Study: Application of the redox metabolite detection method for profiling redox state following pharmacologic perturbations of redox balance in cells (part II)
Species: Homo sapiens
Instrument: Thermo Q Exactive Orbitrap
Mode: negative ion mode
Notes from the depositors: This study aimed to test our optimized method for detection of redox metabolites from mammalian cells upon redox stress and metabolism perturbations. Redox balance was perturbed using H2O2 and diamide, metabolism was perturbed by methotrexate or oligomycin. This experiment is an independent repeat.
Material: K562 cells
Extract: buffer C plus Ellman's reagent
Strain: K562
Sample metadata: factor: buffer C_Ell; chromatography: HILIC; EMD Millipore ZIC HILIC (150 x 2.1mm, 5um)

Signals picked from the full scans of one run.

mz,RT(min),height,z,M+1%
81.046,0.18,6.5e5,-,-
115.076,0.31,3.4e5,-,-
143.108,0.33,6.1e5,-,-
135.971,0.33,3.9e5,-,-
81.046,0.41,6.5e5,-,-
100.986,0.43,4.3e5,-,-
122.968,0.43,3.8e5,-,-
115.076,0.48,3.1e5,-,-
123.902,0.48,6.4e4,-,-
81.046,0.51,6.4e5,-,-
143.108,0.53,6.1e5,-,-
100.986,0.56,4.2e5,-,-
115.077,0.61,3.5e5,-,-
73.030,0.61,2.8e5,-,-
91.022,0.78,9.2e5,-,-
100.986,0.81,4.1e5,-,-
81.046,0.83,7.2e5,-,-
117.929,0.83,5.4e5,-,-
128.035,0.86,3.3e5,1,6
114.934,0.88,2.8e5,-,-
146.966,0.88,2.8e5,-,-
133.945,0.88,1.2e5,-,-
194.906,0.91,8.0e5,-,-
117.929,0.91,7.3e5,1,8
136.892,0.91,1.7e5,-,-
195.906,0.91,1.3e5,-,-
216.854,0.91,1.2e5,-,-
156.921,0.91,1.1e5,-,-
256.846,0.91,1.1e5,-,-
290.945,0.91,8.9e4,-,-
201.906,0.91,8.1e4,-,-
278.828,0.91,8.0e4,-,-
161.914,0.91,7.4e4,-,-
135.895,0.91,6.0e4,-,-
115.076,0.93,3.8e5,-,-
138.911,0.93,3.3e5,-,-
178.903,0.93,2.6e5,-,-
244.875,0.93,2.1e5,-,-
118.927,0.93,2.0e5,-,-
260.849,0.93,7.5e4,-,-
143.108,0.96,6.3e5,-,-
284.868,0.96,1.2e5,-,-
316.891,0.96,7.9e4,-,-
99.926,0.96,7.2e4,-,-
134.895,0.98,4.5e5,-,-
135.971,0.98,3.1e5,-,-
86.000,1.02,9.9e4,-,-
138.911,1.05,2.3e5,-,-
143.108,1.09,6.1e5,-,-
100.986,1.24,3.9e5,-,-
91.022,1.27,8.5e5,-,-
115.076,1.27,4.3e5,-,-
121.030,1.27,3.2e5,-,-
81.046,1.31,6.9e5,-,-
117.929,1.42,4.4e5,-,-
91.022,1.45,8.3e5,-,-
426.969,1.58,8.6e4,-,-
883.540,1.60,9.5e5,1,50
819.523,1.60,9.0e5,-,-
745.506,1.60,5.6e5,-,-
865.509,1.60,3.5e5,-,-
465.305,1.60,3.3e5,-,-
719.490,1.60,2.4e5,-,-
799.554,1.60,1.6e5,-,-
416.761,1.60,1.4e5,2,29
463.265,1.60,9.7e4,2,46
489.278,1.62,8.4e4,-,-
647.249,1.62,7.2e4,-,-
885.555,1.64,7.9e5,-,-
861.556,1.64,7.9e5,1,56
746.516,1.64,7.5e5,-,-
835.538,1.64,7.3e5,1,80
834.532,1.64,6.6e5,-,-
760.520,1.64,6.3e5,-,-
714.512,1.64,4.8e5,-,-
287.143,1.64,4.7e5,2,28
833.522,1.64,4.0e5,-,-
762.513,1.64,3.9e5,1,55
786.535,1.64,3.9e5,-,-
365.343,1.64,3.7e5,1,32
788.551,1.64,3.7e5,-,-
765.528,1.64,2.9e5,-,-
911.569,1.64,2.7e5,-,-
946.364,1.64,2.2e5,-,-
791.544,1.64,2.1e5,-,-
889.585,1.64,2.0e5,-,-
393.770,1.64,1.4e5,2,31
449.250,1.64,1.3e5,2,57
392.762,1.64,1.2e5,-,-
367.359,1.64,1.1e5,1,30
321.211,1.64,1.1e5,-,-
697.296,1.64,8.6e4,1,61
365.237,1.64,8.0e4,-,-
684.266,1.64,7.2e4,-,-
493.321,1.64,6.7e4,-,-
417.769,1.64,5.8e4,2,69
573.333,1.64,5.6e4,-,-
688.496,1.66,2.4e5,1,26
473.283,1.66,6.5e4,-,-
339.200,1.67,1.1e6,1,29
868.576,1.67,1.0e6,1,58
742.543,1.67,8.9e5,1,44
536.505,1.67,8.5e5,1,42
842.562,1.67,8.2e5,1,46
722.517,1.67,7.9e5,1,40
866.561,1.67,7.7e5,1,57
534.489,1.67,7.3e5,1,41
894.591,1.67,5.7e5,-,-
397.227,1.67,5.3e5,1,18
699.501,1.67,4.6e5,1,51
840.547,1.67,3.9e5,-,-
720.501,1.67,3.8e5,-,-
91.178,1.67,3.8e5,-,-
274.124,1.67,3.2e5,2,30
772.531,1.67,3.1e5,-,-
337.206,1.67,3.1e5,1,18
441.253,1.67,2.9e5,-,-
893.579,1.67,2.8e5,-,-
381.232,1.67,2.7e5,-,-
280.135,1.67,2.6e5,2,23
852.582,1.67,2.3e5,-,-
645.453,1.67,2.1e5,-,-
740.528,1.67,2.0e5,-,-
485.279,1.67,1.7e5,-,-
307.265,1.67,1.7e5,-,-
672.500,1.67,1.6e5,-,-
857.524,1.67,1.4e5,-,-
462.258,1.67,1.4e5,-,-
94.068,1.67,1.4e5,-,-
465.289,1.67,1.2e5,1,32
698.517,1.67,1.2e5,-,-
311.296,1.67,1.1e5,-,-
429.374,1.67,1.1e5,-,-
697.485,1.67,1.0e5,-,-
266.119,1.67,1.0e5,-,-
305.249,1.67,9.0e4,-,-
379.753,1.67,8.7e4,2,46
469.285,1.67,8.3e4,-,-
467.305,1.67,8.2e4,-,-
419.258,1.67,7.5e4,-,-
393.375,1.67,6.5e4,-,-
686.482,1.67,6.2e4,-,-
312.172,1.69,3.5e5,-,-
673.485,1.69,3.4e5,1,48
388.253,1.69,2.9e5,1,29
259.111,1.69,2.6e5,-,-
509.288,1.69,2.2e5,1,49
644.602,1.69,1.9e5,1,52
329.249,1.69,1.1e5,-,-
844.577,1.71,9.2e5,1,59
353.201,1.71,8.8e5,1,17
297.153,1.71,7.4e5,1,20
716.527,1.71,6.0e5,1,41
778.566,1.71,5.1e5,-,-
309.280,1.71,4.8e5,1,15
279.233,1.71,4.3e5,-,-
313.079,1.71,3.6e5,1,15
336.327,1.71,3.4e5,1,28
91.176,1.71,2.9e5,-,-
272.119,1.71,2.6e5,2,26
816.544,1.71,2.5e5,-,-
671.467,1.71,2.4e5,-,-
698.562,1.71,2.3e5,1,40
700.532,1.71,2.2e5,-,-
896.604,1.71,2.1e5,-,-
91.289,1.71,2.1e5,-,-
343.171,1.71,1.7e5,-,-
337.312,1.71,1.6e5,-,-
508.474,1.71,1.5e5,-,-
94.067,1.71,1.4e5,-,-
689.478,1.71,1.4e5,1,63
323.081,1.71,1.1e5,-,-
646.617,1.71,9.2e4,-,-
225.133,1.71,6.8e4,-,-
388.156,1.73,2.3e5,-,-
327.233,1.73,2.0e5,-,-
324.291,1.73,1.7e5,-,-
806.596,1.74,9.0e5,-,-
423.027,1.74,7.8e5,-,-
297.244,1.74,5.6e5,-,-
761.551,1.74,5.4e5,-,-
804.580,1.74,5.0e5,-,-
522.921,1.74,3.8e5,-,-
369.981,1.74,3.3e5,-,-
269.248,1.74,2.7e5,-,-
806.560,1.74,2.7e5,-,-
383.009,1.74,2.4e5,-,-
293.143,1.74,2.4e5,-,-
88.062,1.74,2.1e5,-,-
225.186,1.74,2.1e5,-,-
91.288,1.74,2.0e5,-,-
313.165,1.74,1.9e5,-,-
305.976,1.74,1.8e5,-,-
257.990,1.74,1.8e5,-,-
254.220,1.74,1.7e5,-,-
426.987,1.74,1.7e5,-,-
362.237,1.74,1.4e5,-,-
327.180,1.74,1.2e5,-,-
305.019,1.76,3.7e5,-,-
391.025,1.78,9.5e5,1,16
